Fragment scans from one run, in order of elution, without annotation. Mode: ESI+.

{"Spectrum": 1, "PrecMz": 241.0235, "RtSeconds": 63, "mz": [180.984, 179.977, 174.953, 163.008, 162.972, 149.150, 134.951, 113.986, 113.065, 106.999], "intensity": [19, 15, 9, 9, 100, 10, 10, 10, 9, 10]}

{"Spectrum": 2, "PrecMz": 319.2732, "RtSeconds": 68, "mz": [311.197, 260.002, 241.028, 240.986, 240.953, 223.854, 180.983, 164.965, 163.976, 162.973], "intensity": [7, 7, 7, 62, 7, 7, 20, 8, 13, 100]}

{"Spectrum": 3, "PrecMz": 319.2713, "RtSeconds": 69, "mz": [317.199, 240.987, 214.920, 190.969, 180.983, 163.979, 162.973, 162.921, 158.912, 134.979], "intensity": [10, 45, 7, 7, 46, 11, 100, 8, 8, 7]}

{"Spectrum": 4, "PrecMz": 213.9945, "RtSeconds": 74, "mz": [176.009, 147.006, 146.005, 137.999, 137.000, 136.942, 116.004, 107.000, 98.989, 97.993], "intensity": [32, 14, 36, 10, 100, 9, 17, 38, 10, 18]}

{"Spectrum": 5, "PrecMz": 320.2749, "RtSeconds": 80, "mz": [242.985, 241.987, 240.988, 200.972, 184.985, 180.982, 168.979, 164.970, 163.970, 162.973], "intensity": [7, 9, 44, 6, 6, 17, 6, 10, 7, 100]}

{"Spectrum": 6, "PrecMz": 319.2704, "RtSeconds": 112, "mz": [241.984, 240.986, 180.987, 179.977, 164.969, 164.904, 162.974, 160.951, 118.980, 107.084], "intensity": [10, 53, 26, 6, 9, 6, 100, 6, 6, 10]}

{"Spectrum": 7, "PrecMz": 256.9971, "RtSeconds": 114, "mz": [239.160, 207.173, 179.963, 178.945, 176.950, 168.045, 158.980, 134.956, 109.106, 95.086], "intensity": [11, 9, 23, 100, 10, 10, 10, 44, 11, 10]}

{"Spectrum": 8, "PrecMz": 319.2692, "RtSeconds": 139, "mz": [244.994, 242.982, 241.987, 240.986, 210.980, 180.981, 164.976, 163.977, 162.973, 146.008], "intensity": [8, 17, 10, 87, 8, 40, 13, 9, 100, 12]}

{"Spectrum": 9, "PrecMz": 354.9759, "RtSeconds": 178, "mz": [353.237, 353.151, 352.927, 341.900, 340.908, 339.902, 337.905, 275.000, 274.009, 272.999], "intensity": [10, 13, 100, 15, 12, 31, 26, 14, 9, 10]}

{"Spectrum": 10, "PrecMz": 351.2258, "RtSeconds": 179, "mz": [349.194, 349.135, 339.899, 337.904, 305.998, 295.168, 274.003, 273.000, 133.104, 133.063], "intensity": [66, 47, 100, 71, 37, 38, 35, 57, 32, 30]}

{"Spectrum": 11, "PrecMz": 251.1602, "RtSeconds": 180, "mz": [249.174, 249.145, 249.105, 232.790, 223.110, 173.059, 163.108, 153.104, 138.033, 127.047], "intensity": [35, 100, 99, 37, 35, 34, 34, 37, 36, 35]}

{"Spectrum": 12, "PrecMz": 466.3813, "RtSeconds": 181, "mz": [448.309, 431.297, 430.295, 413.287, 412.283, 338.250, 337.252, 319.243, 199.147, 114.126], "intensity": [19, 29, 69, 23, 100, 25, 32, 19, 21, 68]}

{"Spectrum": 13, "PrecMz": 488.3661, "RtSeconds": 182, "mz": [485.215, 413.270, 356.181, 289.110, 288.136, 255.114, 249.112, 203.110, 183.073, 109.111], "intensity": [58, 60, 50, 44, 36, 46, 100, 37, 36, 36]}

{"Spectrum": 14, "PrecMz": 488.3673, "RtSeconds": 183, "mz": [442.662, 414.254, 413.258, 376.181, 324.050, 300.123, 251.123, 233.074, 167.000, 153.068], "intensity": [47, 39, 39, 41, 64, 39, 100, 39, 47, 41]}

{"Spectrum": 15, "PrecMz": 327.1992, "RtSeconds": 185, "mz": [325.149, 286.268, 285.274, 264.084, 251.118, 249.067, 223.100, 221.102, 190.094, 175.047], "intensity": [100, 62, 56, 54, 88, 74, 59, 54, 53, 57]}

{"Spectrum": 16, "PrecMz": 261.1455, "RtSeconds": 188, "mz": [245.158, 243.776, 194.081, 192.036, 185.134, 183.129, 178.968, 160.044, 153.068, 129.069], "intensity": [100, 71, 84, 73, 78, 66, 71, 71, 67, 66]}

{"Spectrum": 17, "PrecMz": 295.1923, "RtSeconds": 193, "mz": [293.208, 293.173, 293.138, 277.174, 217.158, 216.119, 215.125, 214.120, 160.132, 139.022], "intensity": [25, 42, 27, 23, 19, 25, 100, 82, 31, 36]}

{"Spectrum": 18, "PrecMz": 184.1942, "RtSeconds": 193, "mz": [168.036, 162.018, 149.096, 148.050, 147.050, 141.062, 113.056, 112.110, 97.965, 97.030], "intensity": [47, 79, 53, 46, 46, 100, 64, 91, 48, 74]}

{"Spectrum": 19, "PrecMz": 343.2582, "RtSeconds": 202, "mz": [341.168, 327.207, 308.198, 307.188, 285.147, 279.194, 240.141, 193.083, 188.124, 109.100], "intensity": [25, 26, 34, 100, 30, 31, 25, 25, 25, 37]}

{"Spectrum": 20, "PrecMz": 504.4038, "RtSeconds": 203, "mz": [311.198, 283.206, 261.149, 241.165, 227.140, 214.989, 165.095, 148.123, 147.115, 121.098], "intensity": [100, 57, 87, 60, 60, 56, 74, 63, 66, 66]}

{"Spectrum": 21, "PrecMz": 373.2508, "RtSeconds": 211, "mz": [371.181, 355.184, 341.178, 327.156, 309.154, 228.121, 217.117, 192.073, 191.069, 150.065], "intensity": [100, 68, 53, 82, 36, 33, 36, 42, 90, 38]}

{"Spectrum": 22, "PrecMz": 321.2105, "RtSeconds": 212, "mz": [319.218, 301.211, 240.988, 237.168, 230.181, 229.089, 180.985, 163.973, 162.973, 116.973], "intensity": [10, 18, 49, 12, 10, 10, 14, 13, 100, 10]}

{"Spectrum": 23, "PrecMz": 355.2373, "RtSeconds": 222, "mz": [353.229, 353.176, 339.195, 307.229, 277.141, 272.114, 178.958, 153.088, 134.056, 105.071], "intensity": [68, 81, 66, 66, 79, 68, 69, 79, 100, 100]}

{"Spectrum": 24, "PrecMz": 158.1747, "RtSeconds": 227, "mz": [147.006, 146.006, 137.002, 116.977, 116.005, 115.961, 106.999, 102.089, 98.993, 97.994], "intensity": [30, 48, 65, 15, 48, 19, 100, 34, 21, 97]}

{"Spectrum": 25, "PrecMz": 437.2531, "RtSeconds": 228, "mz": [435.269, 372.151, 359.218, 357.205, 275.096, 267.098, 233.112, 222.060, 152.088, 135.078], "intensity": [61, 49, 100, 97, 55, 49, 49, 53, 50, 49]}

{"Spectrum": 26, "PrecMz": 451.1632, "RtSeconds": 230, "mz": [449.250, 401.231, 373.205, 344.050, 331.149, 311.177, 260.083, 236.091, 213.080, 207.172], "intensity": [100, 46, 43, 46, 50, 44, 46, 42, 55, 59]}

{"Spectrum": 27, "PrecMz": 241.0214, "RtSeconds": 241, "mz": [239.223, 195.108, 184.062, 182.981, 180.985, 175.081, 164.970, 162.973, 129.006, 99.091], "intensity": [10, 10, 10, 10, 17, 10, 15, 100, 10, 12]}

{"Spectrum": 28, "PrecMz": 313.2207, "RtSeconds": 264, "mz": [311.160, 293.209, 248.930, 235.134, 185.131, 180.080, 155.082, 149.056, 133.064, 105.068], "intensity": [100, 89, 39, 34, 34, 34, 57, 52, 53, 35]}

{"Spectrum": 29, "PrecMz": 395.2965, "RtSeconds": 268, "mz": [393.253, 317.208, 311.167, 301.222, 283.078, 278.336, 265.081, 211.095, 201.095, 188.050], "intensity": [59, 100, 66, 43, 41, 41, 41, 73, 43, 41]}

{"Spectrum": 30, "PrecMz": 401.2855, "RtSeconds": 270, "mz": [399.215, 357.159, 339.194, 289.171, 285.144, 205.081, 199.072, 179.067, 177.027, 109.103], "intensity": [100, 41, 54, 38, 34, 74, 41, 35, 31, 32]}

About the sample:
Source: Cyanobacteria
Instrument: maXis
Preparation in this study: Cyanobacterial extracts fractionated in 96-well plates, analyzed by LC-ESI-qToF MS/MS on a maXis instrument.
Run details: method: LC-ESI-qToF MS/MS, maXis
Title: Cyanobacteria
